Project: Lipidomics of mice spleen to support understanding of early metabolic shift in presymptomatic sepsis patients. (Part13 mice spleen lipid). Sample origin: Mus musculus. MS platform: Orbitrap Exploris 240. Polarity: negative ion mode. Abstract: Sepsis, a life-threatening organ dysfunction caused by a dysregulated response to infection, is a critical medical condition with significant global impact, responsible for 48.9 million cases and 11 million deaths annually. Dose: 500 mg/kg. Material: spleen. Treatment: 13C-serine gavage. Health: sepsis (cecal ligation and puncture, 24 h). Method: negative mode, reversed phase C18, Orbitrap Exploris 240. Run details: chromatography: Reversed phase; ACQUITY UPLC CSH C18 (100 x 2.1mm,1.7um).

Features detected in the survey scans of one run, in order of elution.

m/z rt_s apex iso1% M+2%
995.665 830 1.2e5 - -
346.017 830 1.1e5 - -
1074.605 830 1.1e5 89 -
806.104 830 1.1e5 - -
1144.132 830 1.0e5 - -
1321.142 830 1.0e5 64 -
1145.090 831 3.6e5 106 -
461.116 831 3.3e5 29 27
1379.108 831 2.6e5 - -
984.631 831 2.4e5 54 -
927.677 831 2.3e5 49 -
803.105 831 2.3e5 77 -
493.242 831 2.3e5 - -
1114.226 831 2.2e5 - -
893.156 831 2.1e5 79 -
299.002 831 2.0e5 - -
912.625 831 2.0e5 62 64
1010.130 831 1.9e5 97 -
953.589 831 1.8e5 71 -
798.601 831 1.7e5 51 -
939.643 831 1.5e5 - -
867.650 831 1.5e5 - -
1398.033 831 1.4e5 114 -
1192.100 831 1.3e5 - -
980.614 831 1.3e5 61 -
1021.578 831 1.2e5 - -
938.633 831 1.2e5 - -
906.635 831 1.0e5 - -
1393.999 831 1.0e5 - -
896.643 832 7.4e5 55 19
221.025 832 3.1e5 - -
1248.219 832 3.0e5 - -
1265.231 832 2.6e5 114 -
1250.215 832 2.2e5 82 51
1247.218 832 2.1e5 - -
341.049 832 1.4e5 - -
1380.222 832 1.3e5 92 80
1431.120 832 1.1e5 83 -
607.328 832 1.1e5 - -
833.674 832 3.1e5 50 -
1303.212 832 1.8e5 64 60
964.632 832 1.7e5 69 -
1383.872 832 1.3e5 77 -
1263.138 833 3.2e5 106 106
261.892 833 1.7e5 - -
616.224 833 1.0e5 - -
703.581 834 4.2e5 - -
804.581 834 1.6e5 - -
806.607 834 2.9e5 - -
1354.180 835 2.7e5 - -
1364.144 835 2.6e5 78 80
822.601 835 1.8e5 - -
644.849 835 1.5e5 - -
1037.234 835 7.1e5 59 72
789.144 835 6.3e5 57 57
654.560 835 3.1e5 - -
803.106 835 2.9e5 55 -
1261.285 835 2.8e5 - -
815.178 835 2.5e5 - -
440.889 835 2.3e5 - -
936.113 835 2.3e5 - -
1260.285 835 2.2e5 - -
816.178 835 2.2e5 - -
1374.182 835 2.0e5 - -
1281.292 835 1.9e5 - -
372.901 835 1.7e5 - -
1325.188 835 1.5e5 - -
871.690 835 1.4e5 - -
1273.304 836 8.2e5 110 99
521.082 836 6.8e5 35 -
952.233 836 6.8e5 73 39
242.943 836 5.7e5 - -
951.233 836 4.9e5 - -
1262.286 836 4.1e5 64 -
203.074 836 4.0e5 - -
1011.200 836 3.6e5 56 95
913.663 836 3.3e5 - -
1361.292 836 3.1e5 - -
201.071 836 2.3e5 - -
227.495 836 2.3e5 - -
1363.292 836 2.0e5 - -
1359.299 836 2.0e5 - -
935.111 836 2.0e5 - -
609.557 836 1.8e5 - -
259.934 836 1.2e5 - -
424.911 836 1.1e5 - -
1346.226 837 6.4e5 103 -
1152.189 837 4.9e5 - -
1101.258 837 4.0e5 94 -
1351.168 837 3.0e5 95 85
1387.172 837 2.3e5 124 -
576.863 837 1.8e5 - -
1183.195 837 1.2e5 - -
1386.172 837 1.5e5 - -
1203.176 838 7.1e5 - -
1179.176 838 5.3e5 55 -
1183.268 839 7.4e5 93 89
1202.193 839 3.0e5 - -
1192.163 839 5.6e5 103 -
1277.101 839 4.6e5 106 -
1184.133 839 3.8e5 61 65
1182.125 839 1.4e5 - -
1223.132 839 9.9e4 - -
232.915 840 1.1e5 - -
807.609 841 1.1e5 - -
1038.234 841 2.6e5 - -
1380.221 841 1.4e5 - -
1246.143 841 1.3e5 45 -
493.242 841 1.3e5 - -
507.121 842 7.7e5 34 37
1154.162 842 7.7e5 97 90
1146.133 842 7.6e5 74 61
1119.237 842 6.4e5 98 65
1144.133 842 5.9e5 108 -
1127.208 842 5.4e5 53 33
1125.208 842 4.8e5 91 -
1330.040 842 3.5e5 92 72
1328.042 842 2.3e5 104 -
996.076 842 2.1e5 88 69
1235.256 842 2.0e5 61 -
995.078 842 2.0e5 - -
1319.145 842 2.0e5 105 96
1305.215 842 1.0e5 78 -
1338.068 842 9.9e4 132 -
1114.228 843 3.0e5 - -
637.589 843 2.5e5 45 -
856.687 843 1.6e5 - -
1234.262 843 1.4e5 - -
1320.009 843 1.1e5 92 69
747.136 843 4.5e5 - -
789.144 844 5.5e5 74 70
1206.262 844 5.4e5 87 69
1205.262 844 4.1e5 - -
341.049 844 1.2e5 - -
830.672 844 1.2e5 46 -
261.892 845 1.6e5 - -
720.371 845 2.9e5 37 -
207.837 845 1.6e5 - -
710.631 845 1.2e5 56 -
1185.178 846 2.3e5 100 100
695.594 846 1.2e5 - -
215.868 846 1.1e5 - -
263.889 846 1.1e5 - -
1151.198 847 4.7e5 - -
678.604 847 4.2e5 49 -
692.619 847 3.2e5 60 -
1180.200 847 2.6e5 66 38
1204.100 847 2.3e5 106 -
756.591 847 1.7e5 50 -
668.576 847 1.7e5 67 51
1268.071 847 1.3e5 111 -
935.113 847 1.3e5 94 74
682.592 847 1.2e5 - -
1153.190 847 7.4e5 78 55
1152.195 847 5.4e5 - -
1098.202 847 4.2e5 101 -
1139.241 847 3.1e5 94 95
1214.127 847 2.4e5 101 95
1225.221 847 9.8e4 88 -
1229.204 848 5.9e5 105 110
1150.137 848 5.2e5 34 37
1148.144 848 3.6e5 96 -
219.845 848 2.0e5 - -
1140.109 848 1.6e5 77 76
652.589 848 1.6e5 38 -
1138.107 848 1.1e5 101 -
502.138 848 1.0e5 - -
1174.205 848 1.0e5 - -
229.921 848 9.8e4 - -
832.645 849 4.1e5 59 47
910.659 849 2.9e5 68 -
1371.171 849 1.9e5 - -
995.078 849 1.8e5 - -
205.840 849 1.6e5 - -
1421.177 849 1.3e5 133 -
1320.257 849 3.6e5 - -
1322.248 849 2.4e5 - -
997.076 849 1.6e5 - -
221.842 849 1.4e5 - -
1270.253 849 1.3e5 57 -
299.002 849 1.3e5 - -
256.955 849 1.3e5 - -
1243.238 850 4.0e5 75 57
521.083 850 2.5e5 45 27
1241.237 850 2.3e5 111 -
1285.195 850 1.7e5 68 60
1364.210 850 1.5e5 - -
1361.211 850 1.4e5 - -
1373.177 850 1.3e5 - -
1259.177 850 1.3e5 83 79
1313.203 850 1.3e5 65 -
888.670 851 2.1e5 62 -
1145.205 851 1.5e5 84 -
1347.155 851 1.3e5 - -
1400.182 851 7.5e5 132 -
1265.228 851 3.7e5 123 -
1145.097 851 1.9e5 - -
1192.232 852 3.8e5 46 36
1100.196 852 3.2e5 59 -
1146.096 852 2.3e5 93 59
1464.193 852 2.2e5 68 -
1439.166 852 1.9e5 106 -
1356.299 852 1.8e5 - -
1018.740 852 1.7e5 - -
395.908 852 1.0e5 - -
1009.131 852 1.0e5 - -
862.653 852 1.0e5 - -
240.059 853 7.9e5 - -
241.056 853 7.3e5 - -
1347.323 853 6.6e5 103 -
1420.246 853 6.5e5 - -
1027.250 853 6.4e5 48 18
203.087 853 6.2e5 - -
1025.251 853 5.3e5 100 -
790.145 853 3.5e5 55 -
789.144 853 3.4e5 - -
678.604 853 3.4e5 53 -
1099.272 853 3.2e5 108 90
1335.305 853 3.0e5 114 96
1055.245 853 2.7e5 84 -
1321.535 853 2.7e5 122 -
203.074 853 2.3e5 - -
1334.304 853 2.0e5 - -
1447.207 853 1.9e5 48 61
875.145 853 1.9e5 - -
969.192 853 1.8e5 - -
1430.119 853 1.8e5 - -
952.235 853 1.8e5 66 -
1103.268 853 1.7e5 - -
201.071 853 1.7e5 - -
951.233 853 1.7e5 - -
1377.241 853 1.4e5 - -
1355.299 853 1.2e5 - -
885.706 853 1.2e5 - -
1438.168 853 1.1e5 - -
1283.103 853 1.1e5 - -
1103.185 853 1.0e5 - -
326.188 853 9.9e4 - -
1353.192 853 4.2e5 130 -
849.662 853 3.5e5 64 -
461.116 853 3.1e5 - -
445.084 853 3.0e5 - -
1129.263 853 2.7e5 90 91
1063.653 853 2.2e5 89 -
989.647 853 1.8e5 72 -
1057.636 853 1.7e5 - -
876.680 853 1.7e5 54 -
917.649 853 1.6e5 - -
1012.649 853 1.4e5 - -
1375.245 853 1.4e5 - -
1125.623 853 1.4e5 - -
1433.318 853 1.4e5 123 -
914.684 853 1.2e5 - -
1040.219 853 1.2e5 - -
227.492 853 1.2e5 - -
995.665 854 4.1e5 51 -
985.637 854 1.5e5 - -
1409.198 854 1.2e5 - -
1421.255 854 6.1e5 113 -
1461.203 854 2.4e5 116 93
1245.243 854 1.4e5 - -
1011.200 854 1.0e5 - -
1293.225 855 3.1e5 - -
299.002 855 1.8e5 - -
394.891 855 1.1e5 - -
1435.214 855 1.1e5 - -
1353.312 855 1.0e5 - -
685.543 856 5.7e5 42 -
766.400 856 3.1e5 47 59
893.155 856 2.9e5 - -
894.156 856 2.7e5 84 48
757.504 856 2.3e5 46 -
1253.214 856 2.1e5 - -
210.950 856 1.8e5 - -
1180.175 856 1.4e5 - -
684.546 856 1.3e5 - -
239.949 856 1.2e5 - -
595.100 856 1.1e5 - -
756.371 856 2.6e5 46 109
1428.113 856 1.5e5 111 -
1359.187 856 1.2e5 - -
215.868 856 1.1e5 - -
1443.244 856 1.0e5 111 -
938.685 857 2.0e5 55 -
1145.206 857 1.7e5 57 -
876.146 857 1.5e5 - -
1143.206 857 1.5e5 95 -
1417.151 857 1.0e5 - -
1326.196 858 1.2e5 99 92
1431.125 858 1.1e5 69 -
1257.287 858 7.2e5 109 -
1266.174 858 5.8e5 106 -
1276.213 858 4.5e5 104 -
1258.151 858 3.2e5 99 89
1256.151 858 2.0e5 95 -
1185.325 858 9.8e4 101 -
743.604 858 9.7e4 - -
1308.275 860 9.8e4 93 69
219.845 861 1.9e5 - -
205.840 861 1.3e5 - -
1426.174 862 1.8e5 - -
771.479 862 6.3e5 59 71
781.507 862 5.5e5 54 49
1421.176 862 3.8e5 - -
806.595 862 3.8e5 70 35
791.536 862 3.6e5 56 18
1330.215 862 2.0e5 110 93
762.580 862 1.7e5 - -
261.892 862 1.7e5 - -
646.610 862 1.6e5 - -
763.581 862 1.5e5 30 -
859.524 862 1.2e5 - -
1422.178 863 5.6e5 103 76
1398.237 863 3.2e5 - -
1345.161 863 2.8e5 82 70
1370.160 863 2.8e5 80 80
1344.161 863 2.0e5 - -
718.617 863 1.6e5 - -
1306.217 863 1.4e5 - -
1454.258 863 1.1e5 73 -
1413.151 863 1.1e5 126 -
734.591 864 6.0e5 49 16
493.242 864 2.0e5 - -
207.837 864 1.6e5 - -
221.842 864 1.5e5 - -
502.138 864 1.3e5 30 64
263.889 864 1.2e5 - -
755.493 864 1.0e5 - -
873.677 864 4.9e5 53 -
992.662 864 2.9e5 63 -
679.582 864 1.7e5 63 -
1343.160 864 1.5e5 - -
1427.169 864 1.3e5 - -
914.641 864 1.3e5 58 65
986.645 864 1.0e5 - -
745.463 864 1.0e5 - -
861.705 865 1.5e5 60 -
850.630 865 1.1e5 - -
1301.244 866 2.3e5 122 -
1225.226 866 2.2e5 87 79
1223.227 866 1.3e5 109 -
1487.233 866 8.3e5 80 -
1189.246 866 8.2e5 77 59
1307.185 866 7.2e5 122 -
1484.235 866 6.5e5 109 -
1097.200 866 6.4e5 90 92
1187.251 866 5.8e5 108 -
1443.236 866 1.1e5 - -
1254.220 866 1.1e5 - -
1251.216 867 7.8e5 - -
387.097 867 6.4e5 29 -
965.194 867 4.8e5 85 78
1421.345 867 4.7e5 130 -
378.918 867 4.4e5 - -
1233.257 867 4.2e5 106 -
310.931 867 4.0e5 - -
1099.272 867 3.7e5 106 90
1369.151 867 3.4e5 - -
1459.203 867 3.1e5 91 -
1408.323 867 2.8e5 126 -
1494.261 867 2.7e5 106 -
446.906 867 2.5e5 - -
1087.129 867 2.5e5 - -
514.893 867 2.3e5 - -
1367.150 867 2.1e5 116 -
875.144 867 1.6e5 85 86
1358.186 867 1.6e5 37 -
1395.571 867 1.5e5 - -
1026.256 867 1.5e5 70 -
803.197 867 1.3e5 - -
877.216 867 1.1e5 89 -
1266.140 867 1.1e5 49 -
240.059 867 7.2e5 - -
241.056 867 5.2e5 - -
203.087 867 4.5e5 - -
1297.220 867 3.3e5 - -
1173.289 867 1.9e5 89 100
297.153 867 1.8e5 - -
1266.231 867 1.7e5 88 97
1025.251 867 1.3e5 - -
1430.330 867 1.2e5 91 -
1489.230 868 4.6e5 59 31
1340.266 868 2.5e5 74 40
1253.215 868 1.9e5 - -
203.074 868 1.5e5 - -
259.934 868 1.5e5 - -
1444.235 868 1.0e5 - -
650.867 868 1.0e5 - -
1479.201 869 7.4e5 70 38
1474.206 869 6.4e5 138 -
873.706 869 9.7e4 65 -
1285.194 872 4.3e5 80 69
1384.109 872 2.0e5 83 60
1382.110 872 1.4e5 100 -
502.138 872 1.1e5 - -
1361.208 873 4.5e5 122 -
1283.195 873 2.7e5 115 -
219.845 873 1.9e5 - -
207.837 873 1.4e5 - -
261.892 873 1.3e5 - -
